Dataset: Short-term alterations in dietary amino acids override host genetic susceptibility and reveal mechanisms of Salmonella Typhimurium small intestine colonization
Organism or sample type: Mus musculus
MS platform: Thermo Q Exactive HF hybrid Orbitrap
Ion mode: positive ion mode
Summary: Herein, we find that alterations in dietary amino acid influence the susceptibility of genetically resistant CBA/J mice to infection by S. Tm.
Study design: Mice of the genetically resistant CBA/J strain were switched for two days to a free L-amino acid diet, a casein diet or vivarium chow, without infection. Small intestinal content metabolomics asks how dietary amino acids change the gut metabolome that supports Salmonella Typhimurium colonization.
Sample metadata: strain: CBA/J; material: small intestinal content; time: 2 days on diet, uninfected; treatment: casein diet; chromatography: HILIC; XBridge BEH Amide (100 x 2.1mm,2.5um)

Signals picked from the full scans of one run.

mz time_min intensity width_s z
250.0797 4.21 1.0e6 7 1
413.2755 4.21 8.5e5 10 1
549.3203 4.21 8.3e5 14 -
334.1797 4.22 6.3e5 7 -
113.0540 4.24 1.4e6 2 -
316.2229 4.25 2.1e6 12 1
540.3293 4.25 1.2e6 6 1
589.3375 4.25 7.7e5 7 1
533.2721 4.25 6.3e5 6 1
127.1229 4.26 8.8e5 1 -
555.3135 4.26 6.8e5 7 -
84.0812 4.26 7.4e5 1 -
90.0917 4.27 2.7e6 6 1
265.1546 4.27 3.5e6 6 1
92.0372 4.27 6.4e5 2 -
529.3203 4.28 1.6e6 12 -
833.4762 4.28 8.8e5 7 -
511.2585 4.28 5.8e5 6 1
548.2959 4.29 1.0e6 11 -
563.2458 4.29 1.1e6 6 -
508.3033 4.29 6.2e5 6 1
533.2353 4.30 6.5e5 5 1
838.4706 4.30 5.4e5 7 1
500.1666 4.31 1.6e6 5 1
341.3047 4.31 5.8e5 7 1
794.3943 4.33 1.2e6 6 1
314.2072 4.33 1.0e6 6 1
92.0372 4.33 7.0e5 3 -
767.3493 4.33 6.6e5 7 1
557.3655 4.33 7.3e5 7 -
399.2600 4.33 6.0e5 14 1
138.0429 4.34 5.4e5 7 -
329.2261 4.34 7.2e5 22 -
524.2982 4.34 5.6e5 7 1
431.2863 4.34 6.4e5 6 1
229.1547 4.35 4.0e6 1 -
273.0760 4.35 1.6e6 8 -
433.2480 4.35 6.5e5 6 1
596.3036 4.35 5.4e5 7 1
541.1568 4.35 1.8e6 6 1
128.1263 4.35 5.7e5 7 -
84.0812 4.36 3.3e6 8 1
313.1253 4.36 1.7e6 7 -
401.2757 4.36 1.4e6 7 1
531.2231 4.36 1.3e6 5 1
570.2882 4.36 6.0e5 4 -
160.1332 4.37 1.3e6 1 -
102.1278 4.37 5.5e5 44 -
314.1457 4.37 5.5e5 8 1
512.2983 4.37 1.3e6 6 1
328.1362 4.37 5.5e5 4 1
559.1506 4.38 1.2e6 5 1
291.0698 4.39 2.6e6 8 1
375.2025 4.39 5.9e5 6 1
74.0964 4.40 3.5e6 10 -
336.1915 4.40 1.4e6 12 -
380.2178 4.40 6.6e5 7 1
497.2352 4.40 3.0e6 4 1
484.3128 4.40 6.8e5 7 1
530.3548 4.40 6.5e5 4 1
445.3018 4.41 5.9e5 6 -
74.0964 4.42 3.6e6 5 -
635.3759 4.43 1.2e6 7 1
516.3391 4.43 5.8e5 8 1
472.3128 4.45 6.5e5 7 1
230.1580 4.45 3.6e6 8 1
498.2821 4.46 1.7e6 7 1
329.1493 4.47 1.8e6 6 -
712.4235 4.48 1.1e6 6 1
290.0857 4.48 8.6e5 4 1
496.2512 4.49 1.1e6 3 1
541.1961 4.49 8.5e5 6 1
302.1498 4.49 1.5e6 5 1
563.3359 4.50 3.5e6 8 1
546.3093 4.50 3.1e6 8 1
461.1075 4.50 1.2e6 5 1
102.0914 4.50 3.7e6 7 1
362.2170 4.50 1.6e6 6 1
312.1412 4.50 9.6e5 4 1
535.2006 4.51 1.0e6 4 1
135.0301 4.51 1.1e6 2 -
130.0499 4.51 1.1e6 2 -
190.0710 4.52 2.2e6 2 -
153.0537 4.53 1.2e6 7 1
135.0301 4.53 9.9e5 2 -
376.1905 4.53 9.1e5 7 -
190.0710 4.55 2.9e6 2 1
713.0665 4.55 1.2e6 7 -
130.0499 4.55 1.7e6 2 1
306.1116 4.55 8.7e5 6 1
715.0635 4.56 8.3e5 7 -
532.2938 4.57 1.4e6 9 1
700.3858 4.57 9.5e5 8 2
711.0695 4.57 8.8e5 7 1
597.2872 4.58 2.0e6 8 1
549.3204 4.58 1.7e6 8 -
164.0376 4.58 8.2e5 7 -
74.0964 4.59 3.5e6 20 -
249.1267 4.59 2.1e6 7 -
407.2289 4.59 6.7e5 7 -
627.3133 4.60 6.4e5 7 1
560.2463 4.61 7.1e5 5 1
502.2506 4.61 5.4e5 6 1
153.0601 4.61 1.2e6 2 -
387.2599 4.61 8.1e5 7 1
585.3969 4.61 5.7e5 6 -
639.3168 4.61 5.5e5 7 -
374.2477 4.62 6.3e5 6 -
346.1608 4.63 3.5e6 4 1
407.2386 4.63 1.7e6 11 1
475.1857 4.63 6.9e5 5 1
205.0820 4.63 6.8e5 4 -
391.2185 4.64 9.8e5 4 1
326.2073 4.64 2.2e6 27 -
601.3346 4.65 1.1e6 5 1
583.3240 4.65 7.7e5 5 1
263.1390 4.68 3.7e6 6 1
371.1923 4.68 7.1e5 6 1
535.2509 4.70 6.2e5 5 1
336.1915 4.70 1.3e6 6 1
215.1027 4.72 8.1e5 5 1
233.1132 4.72 6.2e5 4 -
255.0950 4.73 6.7e5 4 1
431.2862 4.73 5.7e5 8 -
346.2334 4.74 6.0e5 6 1
437.2028 4.75 5.9e5 4 1
332.2177 4.75 3.4e6 7 1
146.0924 4.75 2.5e6 5 1
354.1997 4.76 6.8e5 7 -
506.2971 4.78 2.1e6 10 -
281.0986 4.78 1.6e6 6 1
463.2564 4.78 5.9e5 14 -
104.1070 4.78 2.3e6 11 -
510.3284 4.78 8.1e5 12 1
570.2917 4.78 5.8e5 8 -
103.0543 4.79 4.0e6 1 -
149.0597 4.79 6.9e5 1 -
550.3233 4.79 3.5e6 5 1
405.2165 4.79 1.2e6 5 -
536.3077 4.79 6.8e5 4 -
499.2548 4.79 5.5e5 4 -
157.0760 4.79 2.1e6 6 -
572.3054 4.79 6.3e5 5 -
188.0654 4.79 5.4e5 3 -
334.1794 4.80 1.1e6 4 1
91.0545 4.81 1.2e6 2 -
493.2849 4.81 6.1e5 4 -
507.3007 4.81 5.8e5 11 -
399.2599 4.81 1.4e6 7 -
130.0650 4.81 9.0e5 7 -
144.0808 4.82 2.4e6 7 1
74.0964 4.82 2.3e6 7 -
310.1734 4.82 1.2e6 6 -
206.0946 4.82 1.1e6 6 1
166.0940 4.82 7.0e5 1 -
441.2129 4.82 6.9e5 5 1
218.0924 4.82 6.7e5 6 -
458.2968 4.82 6.2e5 14 -
563.2540 4.82 5.7e5 4 -
166.0817 4.82 2.7e6 1 -
132.0807 4.82 1.9e6 7 -
358.1605 4.82 1.8e6 6 1
484.3127 4.82 1.6e6 7 1
170.0600 4.82 9.6e5 6 -
577.3339 4.82 8.0e5 6 1
453.2702 4.82 6.3e5 4 -
492.2812 4.83 2.4e6 5 -
395.2262 4.83 1.1e6 9 -
314.2070 4.83 9.7e5 11 -
143.0729 4.83 6.1e5 7 -
166.0818 4.83 3.1e6 3 -
563.3183 4.83 2.0e6 6 -
324.1890 4.83 1.2e6 9 -
562.3262 4.83 1.0e6 6 -
562.2504 4.83 2.1e6 5 -
209.1192 4.83 1.0e6 6 -
381.2105 4.83 9.8e5 10 -
221.0919 4.83 7.4e5 6 -
431.1686 4.84 1.1e6 7 1
207.1038 4.84 9.9e5 6 -
374.2282 4.84 1.6e6 6 -
612.3709 4.84 1.4e6 6 -
380.1424 4.84 1.0e6 6 -
523.2396 4.84 9.2e5 6 1
360.2318 4.84 7.7e5 8 -
119.0684 4.84 7.6e5 6 -
307.1438 4.84 5.9e5 4 -
168.0904 4.85 2.0e6 7 -
421.2439 4.85 1.2e6 6 1
412.2054 4.85 1.6e6 6 1
564.3221 4.85 6.7e5 5 -
149.0597 4.86 3.8e6 3 1
359.2285 4.86 3.6e6 10 -
544.3339 4.86 1.7e6 6 -
166.6298 4.86 1.2e6 7 -
165.5453 4.86 1.2e6 7 2
93.0701 4.86 8.4e5 7 -
415.1947 4.86 7.2e5 10 -
119.0729 4.86 5.9e5 5 -
120.4147 4.86 5.7e5 7 -
91.0545 4.86 2.2e6 6 -
239.1365 4.86 1.5e6 5 -
173.1302 4.86 1.2e6 2 -
121.0777 4.86 1.1e6 6 -
102.0464 4.86 5.9e5 5 -
447.1871 4.86 5.8e5 18 -
107.0491 4.86 2.7e6 7 -
393.2128 4.86 1.5e6 7 -
119.7480 4.86 6.1e5 6 -
659.3968 4.86 5.4e5 3 -
218.1580 4.87 2.5e6 5 -
544.3528 4.87 7.6e5 5 -
409.2416 4.87 1.1e6 6 -
322.1758 4.87 8.9e5 4 -
566.3167 4.87 7.7e5 5 -
472.3126 4.87 6.3e5 10 -
545.3371 4.87 6.3e5 5 -
524.2534 4.88 1.4e6 6 1
77.0386 4.88 7.9e5 6 -
490.2668 4.88 7.4e5 14 -
681.3775 4.88 6.2e5 8 1
543.3497 4.88 2.5e6 7 -
364.1901 4.88 6.6e5 4 -
173.1302 4.89 1.1e6 2 -
249.0609 4.89 9.0e5 6 -
122.0874 4.89 7.9e5 7 -
166.0823 4.89 3.3e6 4 -
452.2558 4.89 6.8e5 7 -
630.3814 4.90 1.2e6 5 -
127.1246 4.90 9.5e5 7 -
166.1015 4.90 5.7e5 2 -
366.2021 4.90 2.1e6 6 1
166.1264 4.90 5.6e5 7 -
778.4337 4.90 1.4e6 5 1
633.3602 4.90 1.0e6 7 1
495.2808 4.90 8.1e5 6 -
419.2283 4.90 7.4e5 12 -
629.3628 4.90 6.0e5 4 -
529.3341 4.91 1.6e6 9 -
417.2703 4.91 1.1e6 11 1
388.1839 4.91 8.5e5 4 -
342.1455 4.93 5.6e5 7 -
664.3151 4.93 3.8e6 6 1
451.2523 4.93 3.2e6 9 -
686.2971 4.93 1.5e6 5 1
407.2285 4.93 1.4e6 6 1
811.4317 4.93 8.9e5 5 1
209.0920 4.93 7.2e5 6 -
739.3846 4.94 7.0e5 7 1
789.4497 4.95 2.0e6 6 1
760.3634 4.95 7.4e5 6 -
320.1636 4.95 1.9e6 11 1
738.3815 4.96 1.6e6 8 -
470.2970 4.96 6.4e5 14 -
346.2333 4.97 9.0e5 10 -
422.1681 4.97 5.5e5 4 -
262.1647 4.97 6.5e5 5 -
400.1863 4.97 1.5e6 6 -
444.2813 4.98 9.6e5 6 -
385.2441 4.99 1.1e6 17 -
793.4507 4.99 5.8e5 4 1
513.2373 4.99 5.4e5 6 -
285.1206 4.99 1.7e6 8 -
456.2812 4.99 1.7e6 10 1
350.1740 4.99 9.4e5 5 1
141.0657 4.99 6.0e5 5 -
647.3928 5.00 6.9e5 8 -
408.2125 5.00 8.9e5 8 -
578.2968 5.00 6.1e5 4 1
131.7180 5.01 1.3e6 7 -
132.4873 5.01 1.3e6 3 -
271.1085 5.01 7.0e5 4 -
396.2123 5.01 6.4e5 5 -
478.2636 5.01 6.4e5 10 1
264.1422 5.02 2.7e6 8 -
664.3912 5.02 7.4e5 5 -
685.3697 5.02 6.0e5 4 -
352.1863 5.02 7.8e5 4 1
310.1734 5.02 6.2e5 6 1
303.1312 5.03 1.1e6 4 1
324.1890 5.03 9.2e5 5 -
241.0793 5.03 5.8e5 4 -
300.1915 5.03 1.9e6 7 -
302.1496 5.03 1.9e6 7 1
794.4821 5.03 1.0e6 4 1
303.2105 5.03 7.0e5 5 -
663.3878 5.04 1.8e6 6 -
488.3075 5.04 7.8e5 7 -
550.3236 5.04 5.4e5 6 -
176.0917 5.04 3.3e6 5 1
288.1915 5.04 3.2e6 5 1
549.3202 5.05 1.3e6 14 -
298.1283 5.05 1.0e6 8 1
553.3341 5.05 8.2e5 7 -
560.3108 5.06 6.8e5 7 1
266.0746 5.07 1.2e6 5 -
367.2054 5.07 6.1e5 5 -
360.1914 5.07 9.4e5 18 -
413.1826 5.07 8.0e5 4 1
388.1839 5.07 6.9e5 6 1
391.2007 5.08 2.9e6 5 1
615.3708 5.08 1.8e6 5 1
541.3341 5.08 1.2e6 6 1
600.2912 5.08 8.4e5 19 -
336.1915 5.08 6.3e5 4 1
506.2243 5.08 5.4e5 6 -
366.2021 5.08 3.0e6 6 -
487.1781 5.08 2.0e6 4 1
637.3532 5.08 6.6e5 5 1
364.1897 5.08 6.3e5 5 -
451.2184 5.08 5.4e5 5 -
736.4405 5.08 6.6e5 5 1
79.2712 5.09 5.6e5 5 -
735.4370 5.10 2.2e6 4 -
472.2400 5.10 5.9e5 5 -
318.2022 5.11 2.2e6 6 1
770.3563 5.11 1.3e6 5 1
340.1841 5.11 5.6e5 4 -
576.3059 5.11 1.8e6 4 1
360.2126 5.11 5.4e5 6 -
255.1586 5.13 8.4e5 7 -
544.3339 5.14 6.4e5 7 -
725.3343 5.14 8.1e5 6 -
133.1056 5.15 1.6e6 1 -
417.2704 5.15 5.9e5 6 -
531.3098 5.16 1.4e6 6 1
104.1070 5.17 8.7e5 17 -
365.1916 5.18 1.9e6 9 1
313.1214 5.18 2.6e6 5 1
581.2749 5.18 9.0e5 5 1
405.2129 5.18 7.0e5 5 -
509.2098 5.18 6.1e5 4 1
118.0861 5.19 9.9e5 12 -
116.0705 5.19 6.5e5 19 -
74.0964 5.19 3.2e6 16 -
374.2282 5.20 1.5e6 7 1
173.1285 5.23 8.5e5 5 -
757.4810 5.23 5.8e5 5 1
350.1741 5.24 5.3e5 6 1
166.0862 5.25 2.5e6 2 -
461.2424 5.25 2.1e6 7 1
679.3828 5.25 8.0e5 12 1
444.2813 5.25 7.0e5 11 -
183.0798 5.25 6.6e5 4 -
345.2129 5.26 3.3e6 10 1
230.1580 5.26 1.6e6 14 1
360.2125 5.26 1.1e6 5 -
609.2505 5.26 1.1e6 6 1
364.1860 5.26 7.8e5 16 -
367.1949 5.26 1.3e6 8 1
251.1364 5.26 1.0e6 7 1
446.2687 5.28 8.0e5 5 1
459.2808 5.28 6.6e5 5 1
346.2333 5.28 5.7e5 4 -
166.0863 5.28 2.3e6 7 -
426.1801 5.28 2.2e6 6 -
467.2482 5.28 9.3e5 9 -
597.3003 5.29 6.1e5 5 1
445.2653 5.29 3.4e6 5 -
575.3183 5.29 2.2e6 5 1
675.3917 5.29 1.8e6 4 1
514.3233 5.29 1.5e6 5 -
456.2071 5.29 8.2e5 4 -
658.3788 5.29 7.8e5 4 1
131.7179 5.29 7.6e5 3 -
347.0945 5.29 7.4e5 5 1
474.2919 5.29 6.0e5 6 -
793.4508 5.29 5.7e5 7 -
276.1341 5.29 1.5e6 7 1
381.2104 5.29 1.2e6 5 1
415.2547 5.29 9.5e5 9 -
470.2970 5.29 7.3e5 6 1
697.3737 5.29 7.1e5 4 1
532.3338 5.29 6.4e5 4 -
340.1840 5.29 5.6e5 6 -
132.4873 5.30 7.5e5 6 -
615.3903 5.30 1.1e6 5 1
431.2861 5.30 1.1e6 5 1
330.2020 5.31 1.0e6 9 -
565.2974 5.31 9.8e5 4 1
320.1637 5.31 1.9e6 4 1
133.0989 5.31 1.3e6 6 -
134.1085 5.31 6.7e5 5 1
480.2812 5.32 8.0e5 7 -
513.2991 5.32 7.2e5 5 1
432.2240 5.32 5.6e5 4 1
614.3867 5.32 3.8e6 5 -
403.2548 5.32 2.4e6 5 1
352.1864 5.32 1.7e6 6 1
846.4712 5.32 1.4e6 5 1
870.3901 5.32 1.3e6 4 1
502.3232 5.32 7.4e5 4 1
488.3076 5.32 6.4e5 4 -
657.3749 5.32 6.1e5 4 -
500.3077 5.32 5.4e5 9 1
405.2704 5.32 1.8e6 3 -
373.2442 5.32 1.7e6 4 1
244.0791 5.32 8.1e5 7 -
425.2368 5.32 7.7e5 5 -
132.1071 5.32 6.0e5 5 -
